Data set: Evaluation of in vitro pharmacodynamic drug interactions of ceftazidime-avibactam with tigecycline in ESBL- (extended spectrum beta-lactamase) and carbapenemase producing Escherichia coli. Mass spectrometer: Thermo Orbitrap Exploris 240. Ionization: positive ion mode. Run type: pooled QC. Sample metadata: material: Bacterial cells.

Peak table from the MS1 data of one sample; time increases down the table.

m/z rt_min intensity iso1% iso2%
331.2337 11.11 4.3e6 17 -
302.1707 11.11 4.0e6 15 -
485.3078 11.11 1.2e6 22 -
203.1389 11.11 1.1e6 13 -
189.0868 11.11 8.8e5 - -
357.2242 11.11 6.3e5 - -
559.3807 11.11 5.7e5 32 -
388.1712 11.11 5.3e5 - -
118.0861 11.13 4.2e6 - -
72.0806 11.13 2.7e6 - -
618.3236 11.13 2.6e6 31 7
354.1149 11.13 2.1e6 13 9
543.2403 11.13 9.0e5 28 -
368.1471 11.13 6.4e5 - -
180.0865 11.13 5.5e5 - -
319.1398 11.14 5.5e6 17 -
446.7351 11.14 2.9e6 45 -
446.2428 11.14 1.6e6 15 13
499.2506 11.14 1.4e6 31 -
610.2820 11.14 1.4e6 33 -
324.1185 11.14 9.7e5 17 -
231.0973 11.14 6.1e5 - -
412.1712 11.16 5.3e6 19 -
166.0861 11.16 5.2e6 - -
423.2599 11.16 6.4e5 22 -
566.7738 11.16 5.7e5 - -
190.1185 11.18 3.4e6 8 -
354.1769 11.18 8.8e5 18 -
201.9837 11.18 8.5e5 - -
173.0919 11.18 8.0e5 - -
72.0806 11.19 2.7e6 5 -
390.2113 11.19 1.8e6 34 -
389.2392 11.19 1.6e6 22 -
70.0650 11.21 3.8e6 - -
603.3339 11.21 1.9e6 30 -
242.1861 11.21 1.7e6 12 -
625.2934 11.21 7.1e5 27 -
282.1787 11.22 6.6e5 - -
288.2163 11.22 5.6e5 - -
375.2235 11.24 3.2e6 19 -
274.2124 11.24 2.3e6 19 -
289.2000 11.25 3.2e6 5 -
118.0861 11.27 4.0e6 - -
376.1711 11.27 3.3e6 19 -
120.0806 11.27 1.2e6 - -
690.4019 11.27 7.9e5 42 -
201.0868 11.28 4.3e6 9 -
86.0963 11.28 4.2e6 - -
387.1872 11.28 1.7e6 16 -
369.2494 11.28 6.3e5 21 -
625.3406 11.30 6.0e6 27 5
166.0861 11.30 5.4e6 - -
604.2816 11.30 1.2e6 28 -
225.1232 11.30 9.5e5 11 -
342.1769 11.31 3.9e6 14 -
313.1743 11.31 3.2e6 31 -
120.0654 11.31 3.0e6 - -
317.2180 11.31 1.9e6 15 -
334.1795 11.33 2.4e6 29 -
207.0974 11.33 2.4e6 9 -
375.2058 11.33 2.2e6 24 -
240.0978 11.33 9.6e5 - -
388.1824 11.33 8.9e5 14 -
189.0868 11.33 7.6e5 - -
223.0745 11.33 5.9e5 - -
410.1643 11.33 5.5e5 - -
584.3394 11.34 1.5e6 28 -
746.3820 11.34 1.2e6 39 -
641.3760 11.34 1.0e6 44 -
472.2034 11.34 7.9e5 - -
665.3608 11.34 7.0e5 39 97
601.3408 11.36 2.0e6 28 -
321.1919 11.36 1.0e6 31 -
375.2347 11.38 1.3e6 13 -
156.1494 11.38 6.3e5 - -
255.1338 11.39 5.3e5 - -
558.3238 11.41 2.8e6 29 -
218.1134 11.41 2.2e6 8 -
486.2918 11.41 1.8e6 24 -
451.2296 11.41 7.0e5 - -
177.0868 11.41 6.0e5 - -
374.1555 11.42 5.8e5 - -
354.1149 11.42 5.5e5 - -
241.0793 11.44 1.6e6 7 -
320.1449 11.44 7.9e5 20 -
256.1423 11.44 5.9e5 - -
398.2031 11.44 5.7e5 - -
440.2374 11.45 1.2e6 53 -
70.0650 11.47 3.7e6 - -
150.0581 11.47 3.2e6 - -
408.2220 11.47 8.1e5 31 -
277.1269 11.47 7.1e5 - -
156.0766 11.47 6.8e5 - -
312.1664 11.47 6.7e5 - -
403.2297 11.48 4.6e6 18 3
600.2615 11.48 5.6e5 28 -
276.1189 11.48 5.6e5 - -
116.0724 11.48 5.4e5 - -
476.2823 11.50 5.6e6 20 4
356.1926 11.50 9.1e5 - -
402.2456 11.50 7.1e5 21 -
278.1529 11.51 9.4e5 18 -
517.2248 11.51 8.0e5 20 -
253.0853 11.51 7.0e5 - -
802.8433 11.51 5.4e5 75 -
485.2350 11.53 1.3e6 21 -
440.1660 11.53 1.0e6 17 -
260.1847 11.53 1.0e6 - -
643.3516 11.53 7.4e5 26 -
564.2381 11.53 6.4e5 - -
260.2523 11.53 6.3e5 - -
259.1289 11.53 6.0e5 - -
601.7930 11.53 5.8e5 56 -
129.1021 11.53 5.4e5 - -
542.2562 11.55 2.0e6 26 -
472.2144 11.55 1.3e6 17 -
296.1093 11.55 6.1e5 - -
602.3248 11.56 1.4e6 - -
282.1785 11.56 1.2e6 12 -
133.0606 11.56 5.6e5 - -
166.0861 11.58 5.0e6 - -
519.3858 11.58 3.7e6 27 4
261.1937 11.58 2.9e6 8 -
207.0973 11.58 1.3e6 - -
147.1127 11.58 8.8e5 - -
86.0947 11.58 8.8e5 - -
373.2443 11.58 6.2e5 28 -
242.1862 11.59 4.1e6 12 -
90.0548 11.59 3.7e6 - -
65.0496 11.59 6.9e5 - -
597.3345 11.61 4.9e6 29 4
416.2612 11.61 7.0e5 15 -
604.2814 11.61 6.9e5 40 -
129.1021 11.61 6.8e5 - -
416.1662 11.61 5.4e5 18 -
70.0650 11.62 3.2e6 - -
810.3613 11.62 2.5e6 39 11
554.3036 11.62 1.6e6 23 -
294.1670 11.62 1.3e6 - -
357.2494 11.62 1.2e6 19 -
379.2084 11.62 1.0e6 21 -
248.1240 11.62 8.3e5 - -
630.2716 11.62 7.8e5 31 -
118.0861 11.64 3.8e6 - -
205.0817 11.64 2.9e6 8 -
74.0599 11.64 1.2e6 - -
352.0628 11.64 8.1e5 - -
514.2868 11.64 6.7e5 20 -
271.0898 11.67 4.4e6 13 -
497.2083 11.67 2.1e6 21 -
250.1053 11.67 1.4e6 - -
287.0637 11.67 8.7e5 - -
375.2235 11.68 4.6e6 17 -
417.2453 11.68 2.9e6 21 -
594.7906 11.68 5.3e5 57 -
504.2770 11.70 2.4e6 21 -
213.0869 11.70 6.7e5 - -
166.0861 11.72 4.9e6 - -
497.2825 11.72 2.1e6 24 -
347.2287 11.72 1.5e6 17 -
350.1556 11.72 9.7e5 21 -
249.1450 11.73 3.1e6 26 -
418.2181 11.73 2.4e6 22 -
374.1556 11.73 1.0e6 17 -
573.2508 11.73 8.8e5 25 -
86.0963 11.75 3.6e6 - -
362.1555 11.75 2.3e6 15 -
317.1452 11.75 1.2e6 14 -
257.1607 11.75 1.1e6 26 -
189.0868 11.75 8.8e5 - -
294.7074 11.75 7.0e5 29 -
187.0712 11.75 6.2e5 - -
189.1344 11.75 5.8e5 - -
382.1718 11.75 5.3e5 - -
192.0865 11.76 2.8e6 7 -
184.0732 11.76 2.7e6 - -
376.1713 11.76 1.1e6 23 -
471.2921 11.76 1.0e6 - -
346.2212 11.76 8.1e5 - -
74.0235 11.78 3.1e6 - -
553.2905 11.78 1.5e6 57 -
331.2337 11.78 1.1e6 21 -
373.1716 11.78 8.8e5 18 -
70.0286 11.79 1.2e6 - -
319.9935 11.79 1.1e6 - -
544.3195 11.79 6.1e5 - -
416.1593 11.81 2.9e6 16 5
453.0310 11.81 9.8e5 - -
138.0580 11.81 7.3e5 - -
427.1820 11.81 6.6e5 21 -
235.0923 11.82 3.2e6 10 -
217.0818 11.84 6.1e5 - -
156.0703 11.84 5.8e5 - -
156.0492 11.84 5.5e5 - -
156.0723 11.85 1.7e6 - -
460.2510 11.85 7.1e5 22 -
156.0505 11.85 5.9e5 - -
375.2347 11.87 9.8e5 25 -
274.1754 11.87 6.2e5 - -
156.0791 11.88 5.0e6 5 9
90.0548 11.88 3.1e6 - -
156.0817 11.88 1.9e6 14 23
526.2979 11.90 6.9e5 24 -
448.1823 11.90 6.2e5 - -
157.0736 11.92 2.4e6 8 -
95.0602 11.92 7.7e5 - -
205.0818 11.93 4.4e6 8 -
294.1670 11.93 4.3e6 14 4
175.1439 11.93 2.3e6 - -
163.0712 11.93 1.8e6 8 -
187.0712 11.93 7.2e5 - -
407.2286 11.93 6.3e5 22 -
275.1844 11.95 2.5e6 15 -
72.0806 11.95 2.4e6 - -
70.0638 11.95 1.1e6 - -
361.2444 11.95 1.0e6 19 -
170.0446 11.95 5.9e5 - -
178.0586 11.95 5.4e5 - -
235.1188 11.96 4.5e6 10 -
70.0650 11.96 3.6e6 - -
156.0733 11.96 1.1e6 14 -
274.1774 11.96 1.1e6 - -
254.1268 11.96 8.8e5 15 -
115.0879 11.96 7.3e5 - -
175.1440 11.98 2.8e6 12 -
821.4251 11.98 8.3e5 - -
411.2166 11.99 4.6e6 38 -
331.2336 12.01 9.9e5 18 -
414.2709 12.01 9.8e5 26 -
498.3031 12.01 8.6e5 38 -
166.0861 12.02 4.7e6 - -
86.0963 12.02 3.7e6 - -
150.0582 12.02 2.8e6 - -
469.2764 12.02 1.0e6 21 -
246.2352 12.02 5.4e5 - -
491.3547 12.04 6.0e6 24 5
129.1021 12.04 1.8e6 - -
84.0807 12.04 1.3e6 - -
61.5457 12.04 7.4e5 - -
84.0800 12.04 7.4e5 - -
511.3344 12.04 5.9e5 - -
362.1555 12.05 5.7e6 15 -
247.1785 12.05 4.1e6 6 -
84.0791 12.05 1.2e6 - -
228.1705 12.05 7.1e5 - -
643.3399 12.07 1.9e6 30 -
423.2235 12.08 1.1e6 21 -
479.2245 12.10 8.0e5 - -
259.0922 12.11 1.9e6 - -
574.3186 12.11 5.9e5 24 -
86.0963 12.13 3.8e6 - -
341.2181 12.13 1.9e6 23 -
187.0712 12.13 9.0e5 - -
341.6850 12.13 5.3e5 44 -
226.0821 12.15 4.3e6 12 -
446.2606 12.15 1.1e6 24 -
182.0923 12.15 8.1e5 11 -
303.2024 12.16 5.9e6 13 -
150.0582 12.16 2.8e6 - -
136.5894 12.18 8.6e5 - -
407.6973 12.18 6.2e5 46 -
267.1087 12.18 5.4e5 - -
314.1821 12.19 7.0e5 - -
586.3183 12.19 6.3e5 25 -
425.2617 12.19 5.8e5 - -
166.0861 12.21 4.8e6 - -
558.2513 12.21 8.3e5 22 -
528.2882 12.21 5.4e5 23 -
317.2180 12.22 3.9e6 16 -
86.0963 12.22 3.6e6 - -
497.2588 12.22 7.2e5 55 -
424.1825 12.22 5.5e5 18 -
72.0806 12.24 2.7e6 - -
328.1851 12.24 9.7e5 32 -
449.1876 12.24 8.8e5 - -
333.1918 12.24 6.7e5 - -
436.2079 12.25 3.1e6 41 -
373.1715 12.25 1.4e6 19 -
274.2487 12.28 9.5e5 15 -
166.0861 12.30 4.4e6 - -
400.2299 12.30 3.6e6 20 -
217.0817 12.30 1.7e6 12 -
234.1084 12.30 5.3e5 - -
547.3667 12.31 4.7e6 24 3
72.0794 12.31 1.3e6 - -
68.5472 12.31 9.7e5 - -
175.1188 12.31 7.8e5 - -
257.0745 12.31 7.6e5 - -
296.1686 12.31 6.2e5 - -
361.2191 12.31 5.6e5 23 -
696.3431 12.33 6.4e5 - -
166.0861 12.34 4.6e6 - -
86.0963 12.36 3.8e6 - -
695.3403 12.36 2.1e6 80 -
193.0817 12.36 1.6e6 - -
404.2024 12.36 8.1e5 17 -
170.0922 12.36 6.4e5 - -
407.2284 12.39 5.0e6 20 3
421.1859 12.39 1.1e6 17 -
442.2404 12.39 6.3e5 - -
365.1849 12.41 1.4e6 15 -
561.7798 12.41 8.1e5 - -
343.2084 12.41 7.5e5 - -
345.2241 12.41 5.7e5 20 -
310.1869 12.41 5.6e5 20 -
460.3124 12.42 4.1e6 26 4
267.1337 12.42 2.5e6 14 -
767.4031 12.42 8.6e5 48 -
388.2300 12.42 6.2e5 - -
384.2056 12.44 7.4e5 - -
86.0963 12.45 3.5e6 - -
362.1555 12.45 3.3e6 15 -
136.5893 12.45 3.1e6 - -
150.0581 12.45 2.9e6 - -
542.2562 12.45 1.2e6 - -
241.0818 12.45 1.2e6 - -
299.0845 12.45 9.4e5 14 -
226.1548 12.45 8.7e5 14 -
553.1981 12.45 7.4e5 - -
133.5840 12.45 7.0e5 - -
102.0548 12.45 6.5e5 - -
525.7694 12.45 6.0e5 59 -
88.0391 12.45 5.6e5 - -
120.0653 12.47 2.5e6 - -
176.0552 12.47 1.5e6 10 -
497.2587 12.47 1.1e6 53 -
429.2452 12.47 7.8e5 21 -
278.6634 12.48 2.1e6 25 -
161.1283 12.48 1.1e6 - -
272.1604 12.48 6.4e5 - -
449.1874 12.48 5.5e5 30 -
227.1137 12.50 2.1e6 13 -
267.1582 12.50 8.6e5 - -
70.0637 12.50 7.7e5 - -
556.3193 12.50 6.5e5 27 -
294.1808 12.51 4.9e6 17 -
90.0549 12.51 3.0e6 - -
273.1686 12.51 2.0e6 6 -
246.1717 12.51 1.1e6 - -
175.1188 12.53 2.4e6 10 -
378.1504 12.53 2.0e6 12 -
246.1729 12.54 2.0e6 - -
191.0661 12.54 1.7e6 - -
137.0910 12.54 1.3e6 - -
246.2324 12.54 5.5e5 - -
382.1718 12.56 7.7e5 19 -
129.1021 12.56 7.0e5 - -
490.2502 12.56 5.4e5 28 -
372.2238 12.58 3.5e6 19 -
228.1704 12.58 3.4e6 14 -
247.1784 12.58 2.5e6 7 7
403.2294 12.58 1.3e6 18 -
72.0794 12.58 1.3e6 13 -
147.1127 12.58 9.2e5 - -
420.2217 12.58 5.3e5 - -
61.5456 12.58 5.3e5 - -
217.0817 12.59 5.4e6 8 -
235.0923 12.59 2.7e6 - -
517.7719 12.59 2.6e6 50 -
562.2775 12.59 1.3e6 61 -
348.1397 12.59 1.1e6 15 -
303.2023 12.59 9.7e5 - -
404.2024 12.61 2.1e6 17 -
104.0705 12.61 1.7e6 - -
360.1398 12.61 6.8e5 17 -
192.0865 12.65 5.0e6 8 -
373.1714 12.65 6.5e5 21 -
415.2114 12.65 6.3e5 - -
400.2300 12.65 5.8e5 16 -
334.1795 12.68 1.6e6 31 -
386.2395 12.68 8.2e5 15 -
314.1708 12.68 6.5e5 - -
157.1082 12.70 9.2e5 17 -
532.2669 12.70 9.2e5 48 -
727.8880 12.70 8.2e5 65 -
456.7243 12.70 5.8e5 16 -
425.2615 12.71 3.1e6 19 -
395.2034 12.71 1.4e6 24 -
245.1130 12.71 8.1e5 - -
402.1868 12.73 4.9e6 19 3
188.1756 12.73 3.7e6 9 -
118.0861 12.73 3.5e6 - -
86.0963 12.73 3.5e6 - -
483.2431 12.73 7.8e5 50 -
519.2594 12.73 6.8e5 41 -
247.1397 12.73 6.1e5 - -
171.1490 12.73 6.0e5 - -
90.0548 12.75 3.3e6 - -
329.1929 12.75 8.8e5 - -
347.2285 12.75 7.2e5 21 -
411.2234 12.76 5.4e6 22 2
386.1320 12.76 9.3e5 13 -
166.0861 12.78 4.5e6 - -
376.2269 12.78 1.3e6 11 -
227.1389 12.78 6.1e5 - -
226.1549 12.79 4.9e6 13 -
245.1629 12.79 2.8e6 7 6
70.0638 12.79 1.8e6 - -
506.2450 12.79 1.2e6 23 -
303.1119 12.79 9.1e5 17 -
